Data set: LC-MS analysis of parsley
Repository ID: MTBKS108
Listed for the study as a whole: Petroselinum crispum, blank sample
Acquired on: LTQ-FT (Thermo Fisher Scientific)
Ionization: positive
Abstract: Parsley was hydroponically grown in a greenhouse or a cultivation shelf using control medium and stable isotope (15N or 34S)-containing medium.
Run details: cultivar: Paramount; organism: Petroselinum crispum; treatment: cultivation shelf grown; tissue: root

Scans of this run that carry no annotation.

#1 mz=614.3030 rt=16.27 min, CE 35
strong (>30%): 479.8833 596.3823 450.2289
medium (5-30%): 460.3480 517.3471 331.9780 359.3616 555.0150 567.9175 370.3864 445.9883 436.1088 325.1910 356.1875 248.7722 452.1377 303.7838 408.9852 604.7582 345.9530 282.8744
weak (<5%): 578.2537 496.8766

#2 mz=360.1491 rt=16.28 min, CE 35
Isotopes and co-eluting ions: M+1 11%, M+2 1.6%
strong (>30%): 343.0262 325.9945 344.0204 325.0114
medium (5-30%): 270.9790 290.0499 288.8156 324.1990 277.0244 307.9211 315.0945 317.1280 342.4188 307.1374 258.7499 315.8734 199.1975 144.9568
weak (<5%): 341.7001 294.3456 179.8820 277.9066 126.9588 248.2253 257.2064 128.0388 229.2655 340.8863

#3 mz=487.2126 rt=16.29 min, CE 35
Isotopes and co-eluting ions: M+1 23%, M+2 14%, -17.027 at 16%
strong (>30%): 353.0333 468.9427 397.0706 382.8282
medium (5-30%): 386.0622 147.0845 441.4309 365.2226 451.0263 315.0627 420.2958 188.8198 399.2594 159.0527 412.3691 275.8244 389.0358 279.3136 335.3504 413.3549
weak (<5%): 450.3054 359.3110 358.1788 459.3656 440.7390 229.1394 378.7648 443.2589

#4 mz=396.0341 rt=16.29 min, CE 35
strong (>30%): 306.9832 379.0556 335.0810 263.0233 351.1097 280.8871 261.0334 249.0159
medium (5-30%): 360.9795 309.0915 272.9081 291.1128 353.1032
weak (<5%): 277.1215 289.1028 337.0542 333.0826

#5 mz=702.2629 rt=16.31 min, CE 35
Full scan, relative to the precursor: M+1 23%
strong (>30%): 535.2132 405.8533 536.4719 568.2664 611.2467 336.9788 554.1925 613.0043
medium (5-30%): 683.3970

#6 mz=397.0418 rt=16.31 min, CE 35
strong (>30%): 306.8550 379.0327 335.1374 351.0907 262.9679 280.9852 260.9212 248.9615
medium (5-30%): 273.0230 289.0146 309.0645 361.1019 276.9388 336.9573 291.0736
weak (<5%): 332.9238 353.1454 202.8496 360.4027

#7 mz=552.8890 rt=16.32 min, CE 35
strong (>30%): 455.1311 508.0014 423.0987 463.1061 449.0442
medium (5-30%): 499.1255 341.3096 509.1232 346.1920 543.2972 344.3007 418.0068 210.9720 419.0270 424.2654 534.1620 209.2264 535.6343 517.1428 345.3139 378.2438 491.2344

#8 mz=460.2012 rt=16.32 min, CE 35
strong (>30%): 297.9390 416.5096 414.1339 443.2848
medium (5-30%): 324.9958 415.3224 362.9579 371.1443 330.9720 280.3425 289.1570 306.9894 369.8356 397.2474 258.7590 398.1077 330.2399 442.1337 389.3235 284.7693 372.3242 239.2678 325.9084 310.1725 423.4611 163.1837 424.3905 267.9386

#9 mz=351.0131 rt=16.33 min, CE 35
strong (>30%): 333.0665 261.0457 304.9754
medium (5-30%): 235.0160 289.0251

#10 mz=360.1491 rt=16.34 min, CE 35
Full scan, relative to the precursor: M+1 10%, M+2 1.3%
strong (>30%): 324.8792 342.9766
medium (5-30%): 342.1891 288.9721 324.1942 306.8954 258.8712 198.0145 162.9673 276.9391 179.9625 126.9908
weak (<5%): 144.9672

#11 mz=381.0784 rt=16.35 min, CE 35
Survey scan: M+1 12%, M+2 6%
strong (>30%): 363.1282 337.1187
medium (5-30%): 345.0914 336.0100 201.0346 274.9783 362.4375 219.1264 319.0771
weak (<5%): 251.1182 247.1072

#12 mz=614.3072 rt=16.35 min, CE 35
strong (>30%): 480.2473 436.0563 516.2161 595.4290 309.0450 571.5861 391.9805 402.1539 445.4030 405.2337
medium (5-30%): 509.7797 491.9837 423.2420 270.1589 489.3873

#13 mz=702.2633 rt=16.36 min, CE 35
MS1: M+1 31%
strong (>30%): 568.0670 666.7292 430.3010
medium (5-30%): 580.0959 560.5830 434.1099

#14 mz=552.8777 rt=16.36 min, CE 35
strong (>30%): 423.2160 455.1075 345.1140 359.9735 503.9096
medium (5-30%): 418.9746 485.2010 462.3920 315.2698 535.2732 341.3269 357.0305 486.3577 471.3249 507.0217 479.5008 418.1165 534.3881 436.7238 419.9724 211.1465 364.0161 343.3776 274.2865 363.2498 506.1036 530.6077
weak (<5%): 393.0989

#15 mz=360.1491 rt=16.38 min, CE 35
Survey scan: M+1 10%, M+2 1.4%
strong (>30%): 324.8632 343.0041
medium (5-30%): 342.3331 288.8681 324.2263 306.8241 162.9301 258.8779 276.7377 127.0692
weak (<5%): 180.0110 198.0977 144.9113

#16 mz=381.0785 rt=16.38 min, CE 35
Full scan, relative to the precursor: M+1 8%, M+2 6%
strong (>30%): 362.9987
medium (5-30%): 337.1103 336.0767 275.0615 345.0599 201.0824 319.1146 219.0803 276.8444 246.9738
weak (<5%): 291.1062

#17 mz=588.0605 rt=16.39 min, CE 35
strong (>30%): 427.1053 409.1010
medium (5-30%): 397.1750 367.1099 306.9788 277.0538 391.0982 396.1847 571.2573 544.0583 425.9986 319.2054 455.1902 336.9490
weak (<5%): 570.1862 545.3368 361.2173 456.9395

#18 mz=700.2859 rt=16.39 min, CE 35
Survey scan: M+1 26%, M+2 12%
strong (>30%): 492.1464 574.8369
medium (5-30%): 565.9228 682.1306 490.4055 447.8411

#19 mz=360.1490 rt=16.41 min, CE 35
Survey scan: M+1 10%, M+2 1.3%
strong (>30%): 324.9846 343.0200
medium (5-30%): 342.2410 324.2582 289.0669 306.8065 179.9822 198.0872 276.9483 288.3546
weak (<5%): 145.0555 162.9836 126.9689 259.0888

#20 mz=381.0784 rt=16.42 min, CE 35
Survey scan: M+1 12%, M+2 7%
strong (>30%): 363.0013
medium (5-30%): 336.9880 345.0652 336.0299 275.0718 319.1092 200.9002 219.0232
weak (<5%): 246.9794 290.9853 277.0161

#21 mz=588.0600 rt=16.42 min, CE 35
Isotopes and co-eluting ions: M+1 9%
strong (>30%): 427.1319 409.1355 397.0909 367.0878
medium (5-30%): 307.0085 570.9344 391.1251 277.0039 337.0491 396.2730 395.3674 457.2123 336.3313
weak (<5%): 455.1598 373.2515 319.0165 303.1837 306.2116

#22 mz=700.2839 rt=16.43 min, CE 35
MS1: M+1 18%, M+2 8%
strong (>30%): 635.6036 490.9422 602.1911

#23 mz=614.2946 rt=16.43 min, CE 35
strong (>30%): 480.1387 452.0522 436.0787 523.5540 478.8047 566.6617 551.7418 451.1717
medium (5-30%): 415.5045 355.3153 346.1681 484.2868 417.2225 390.7343 270.8286 485.4318 271.9995 524.2864 567.3691 570.4282

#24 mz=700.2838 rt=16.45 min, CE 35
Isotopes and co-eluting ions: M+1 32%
strong (>30%): 490.3810 655.8898 624.8696 566.3108 382.9588
medium (5-30%): 479.3633 564.6457 360.1389

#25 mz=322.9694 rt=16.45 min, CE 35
strong (>30%): 260.9532 305.0280 276.9402 279.0419 232.9368 286.9368
medium (5-30%): 193.0558 176.0142
weak (<5%): 278.1153 206.9579 188.9868

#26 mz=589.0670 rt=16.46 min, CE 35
strong (>30%): 427.1917 409.0319 397.0870
medium (5-30%): 307.0611 276.9855 367.1194 391.0717 396.0929 336.8825 571.2638 426.2540
weak (<5%): 395.2551 318.9307

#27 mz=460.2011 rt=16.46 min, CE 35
strong (>30%): 297.8438 279.9053 416.2924 443.0203 325.0135 331.0497 371.8949 441.9448
medium (5-30%): 397.9895 436.7937 369.2808 162.9778 173.0770 362.3437 290.2166 393.4789 326.0481 306.9110 210.7912 323.8258 258.8612 377.1410 419.1436 344.9261 252.2924 396.2539 397.2303 291.2832

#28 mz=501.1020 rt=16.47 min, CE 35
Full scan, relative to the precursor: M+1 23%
strong (>30%): 366.9405 293.1015
medium (5-30%): 339.2602 325.1184 365.1519 247.0256 397.1509 415.1877 218.8307 217.2446 482.9552 338.1888 455.2000 321.0446 299.1940 230.0906
weak (<5%): 396.2737 263.2786 279.1141 319.2440 277.9667 320.3335 348.9032 185.0097 245.1780 377.0562 464.9803 361.2177

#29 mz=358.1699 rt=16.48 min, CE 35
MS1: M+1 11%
strong (>30%): 295.0457 340.8251 258.8046
medium (5-30%): 294.3107 340.1818 209.0128 258.0050 114.9539 162.9257
weak (<5%): 339.2498 240.9492 276.9915 178.9200

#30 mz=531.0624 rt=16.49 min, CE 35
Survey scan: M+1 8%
strong (>30%): 397.1346
medium (5-30%): 276.9575 369.1247 307.0166 336.8149 396.4819 350.8825 309.1768
